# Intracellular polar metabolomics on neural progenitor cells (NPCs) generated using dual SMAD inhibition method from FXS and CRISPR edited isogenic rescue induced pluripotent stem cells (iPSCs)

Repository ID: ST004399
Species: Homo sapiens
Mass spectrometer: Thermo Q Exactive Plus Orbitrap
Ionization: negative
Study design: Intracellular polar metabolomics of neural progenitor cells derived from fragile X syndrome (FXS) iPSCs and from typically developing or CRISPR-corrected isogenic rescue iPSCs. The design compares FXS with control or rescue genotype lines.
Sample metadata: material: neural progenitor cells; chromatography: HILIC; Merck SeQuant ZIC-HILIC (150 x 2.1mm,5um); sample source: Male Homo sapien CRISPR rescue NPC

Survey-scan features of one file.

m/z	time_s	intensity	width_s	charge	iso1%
94.979	9	8.7e6	12	-	-
131.034	22	7.3e5	12	-	-
131.034	28	9.8e5	17	1	6
116.927	35	2.4e6	30	-	-
106.040	43	1.5e7	19	-	-
132.056	43	3.5e6	10	-	-
118.040	43	1.6e6	6	1	6
131.035	43	1.6e6	4	-	-
133.051	43	1.0e6	59	1	8
154.946	48	1.3e6	26	-	-
94.979	50	8.7e6	20	-	-
83.024	50	3.5e6	42	-	-
116.927	50	2.2e6	9	-	-
94.979	54	8.5e6	4	-	-
89.023	54	1.6e6	10	-	-
132.056	56	2.8e6	10	-	-
131.035	57	1.1e6	10	-	-
105.045	57	1.0e6	10	-	-
94.979	60	8.6e6	10	-	-
116.927	60	2.2e6	7	-	-
131.034	64	1.2e6	14	1	6
116.927	66	2.1e6	17	-	-
94.979	69	8.4e6	7	-	-
154.946	70	1.4e6	14	-	-
94.979	76	8.7e6	9	1	1
154.946	76	1.4e6	6	-	-
109.039	79	2.4e6	27	-	-
131.034	79	1.1e6	9	1	5
94.979	86	8.9e6	6	-	-
91.029	86	1.5e6	7	-	-
132.056	89	2.9e6	20	-	-
89.023	90	1.6e6	88	-	-
154.946	92	1.6e6	25	-	-
83.024	93	3.4e6	48	-	-
109.039	93	2.6e6	14	-	-
136.051	93	8.8e5	25	-	-
133.051	93	8.5e5	19	-	-
82.040	93	7.7e5	14	-	-
131.034	97	1.1e6	10	-	-
94.979	100	8.8e6	50	1	1
786.530	107	8.5e5	10	1	49
810.530	107	8.1e5	9	1	45
485.283	109	3.6e6	9	1	31
265.148	109	2.7e6	7	1	12
885.551	109	2.1e6	9	1	51
883.536	109	9.7e5	10	1	62
760.514	109	7.8e5	11	1	51
473.283	109	7.6e5	8	1	31
109.039	110	2.9e6	10	-	-
131.034	110	1.1e6	10	-	-
764.525	110	7.4e5	13	1	46
283.264	112	2.5e7	9	1	20
281.249	113	1.1e6	24	1	21
255.233	113	4.4e7	11	1	17
227.201	116	4.5e6	10	1	16
818.557	116	8.7e5	14	1	45
374.245	116	2.9e6	9	1	22
820.572	117	1.8e6	21	1	49
236.096	117	1.4e6	7	1	10
792.540	117	1.1e6	16	1	45
199.170	119	1.3e6	10	1	14
133.051	120	9.9e5	9	-	-
131.035	122	9.4e5	9	-	-
530.326	122	2.4e6	10	1	29
134.046	123	7.5e6	30	-	-
528.310	123	2.8e6	10	1	31
171.138	123	7.7e5	11	-	-
500.279	125	4.6e6	10	1	28
502.295	125	9.3e5	10	1	28
157.122	126	2.3e6	11	1	10
478.294	127	8.2e5	10	1	24
221.081	128	1.3e6	8	1	14
452.279	128	1.1e6	10	1	23
143.107	130	1.4e6	11	1	9
83.024	135	4.5e6	13	1	3
109.039	135	3.3e6	23	-	-
145.051	135	3.0e6	13	1	7
91.029	135	2.1e6	13	1	4
82.028	135	1.6e6	20	-	-
131.035	135	1.5e6	11	-	-
121.051	135	1.4e6	44	-	-
118.040	135	1.3e6	20	-	-
130.040	135	1.2e6	21	-	-
133.051	135	1.1e6	13	-	-
82.040	135	1.0e6	11	-	-
107.024	135	9.1e5	26	-	-
99.019	135	7.5e5	13	-	-
129.091	139	1.9e6	10	1	7
131.035	139	1.0e6	9	-	-
80.964	139	7.7e5	43	-	-
129.055	143	1.4e6	4	1	7
213.963	145	1.9e6	9	1	6
115.075	145	1.2e6	10	-	-
106.040	147	1.5e7	9	1	6
109.039	147	2.7e6	11	1	7
83.024	147	2.5e6	9	-	-
131.035	147	1.8e6	7	-	-
148.051	147	1.5e6	10	1	9
133.051	147	1.3e6	9	-	-
159.067	147	1.3e6	9	1	8
134.035	147	1.2e6	10	-	-
92.024	147	1.2e6	11	-	-
150.066	147	1.1e6	10	1	8
136.050	147	1.0e6	10	-	-
147.067	147	1.0e6	9	-	-
186.078	147	1.0e6	10	1	9
163.062	147	9.8e5	9	-	-
122.035	147	9.1e5	9	-	-
121.040	147	7.9e5	174	-	-
175.062	147	7.8e5	9	-	-
124.050	147	7.7e5	11	-	-
116.906	149	6.7e7	13	1	1
160.896	149	2.0e7	13	1	3
164.890	149	6.9e6	13	1	2
132.056	149	5.1e6	10	1	8
171.067	149	1.8e6	9	1	9
120.055	149	1.7e6	9	1	6
105.045	149	1.6e6	9	-	-
224.894	149	1.5e6	13	-	-
157.051	149	1.5e6	9	1	8
189.077	149	7.8e5	9	-	-
198.078	149	7.5e5	9	-	-
120.900	150	2.4e7	13	1	1
134.046	150	8.6e6	49	-	-
222.897	150	1.5e6	13	-	-
135.044	152	3.5e6	23	1	9
89.023	152	1.6e6	6	-	-
180.033	157	1.6e6	9	1	6
91.021	157	7.1e5	6	-	-
83.024	160	3.3e6	11	1	5
91.029	160	1.9e6	11	1	5
116.927	160	7.4e5	9	-	-
94.979	162	8.4e6	24	-	-
80.964	162	8.1e5	180	-	-
91.021	163	1.1e6	14	-	-
106.040	165	7.4e6	7	-	-
131.034	166	9.4e5	14	-	-
83.024	169	2.4e6	10	-	-
98.948	175	8.2e5	9	-	-
311.169	176	1.0e6	155	-	-
128.034	176	9.9e5	43	-	-
83.024	178	2.5e6	7	-	-
109.039	178	2.2e6	17	-	-
325.184	178	1.0e6	154	-	-
190.054	179	7.0e5	30	-	-
91.029	180	1.6e6	22	-	-
82.028	180	1.5e6	14	-	-
131.035	180	1.0e6	12	-	-
121.028	180	9.8e5	7	-	-
194.905	185	8.1e5	157	-	-
121.028	186	1.3e6	9	-	-
82.945	188	9.4e6	6	-	-
130.929	188	3.0e6	6	-	-
83.024	188	2.4e6	7	-	-
353.049	189	9.9e5	15	1	25
106.040	190	1.5e7	16	-	-
132.056	190	3.5e6	22	-	-
109.039	190	2.6e6	6	-	-
91.029	190	1.7e6	9	-	-
131.035	190	1.5e6	9	-	-
82.028	190	1.1e6	7	-	-
136.050	190	9.6e5	6	-	-
116.927	190	9.1e5	105	-	-
126.935	192	3.4e7	13	1	2
84.942	192	9.1e6	9	1	1
94.979	196	9.1e6	20	-	-
134.046	200	6.9e6	42	-	-
132.056	203	3.4e6	26	-	-
109.039	203	2.5e6	23	-	-
91.029	203	1.6e6	12	-	-
131.034	203	1.4e6	6	1	6
128.034	205	9.6e5	17	-	-
154.946	206	2.1e6	60	-	-
131.034	209	7.4e5	7	-	-
172.957	211	4.7e6	85	-	-
91.029	216	1.5e6	9	-	-
131.035	216	9.5e5	9	-	-
168.066	222	1.1e6	16	-	-
136.050	224	9.0e5	23	-	-
94.979	225	9.4e6	14	-	-
152.001	225	8.1e5	17	-	-
128.034	226	9.6e5	32	-	-
132.056	228	3.2e6	9	-	-
83.024	228	3.1e6	22	-	-
109.039	228	2.4e6	6	-	-
91.029	228	1.6e6	19	1	5
82.028	228	1.1e6	35	-	-
131.035	228	9.9e5	6	-	-
109.039	232	2.1e6	9	-	-
154.946	232	2.0e6	27	-	-
131.035	234	1.1e6	7	-	-
83.024	242	3.1e6	6	-	-
109.039	242	2.8e6	6	-	-
91.029	242	1.6e6	17	-	-
166.053	242	1.6e6	248	-	-
131.035	242	1.4e6	9	-	-
131.034	247	8.9e5	6	-	-
109.039	248	2.2e6	9	-	-
94.979	249	1.0e7	6	-	-
232.924	249	1.2e6	99	-	-
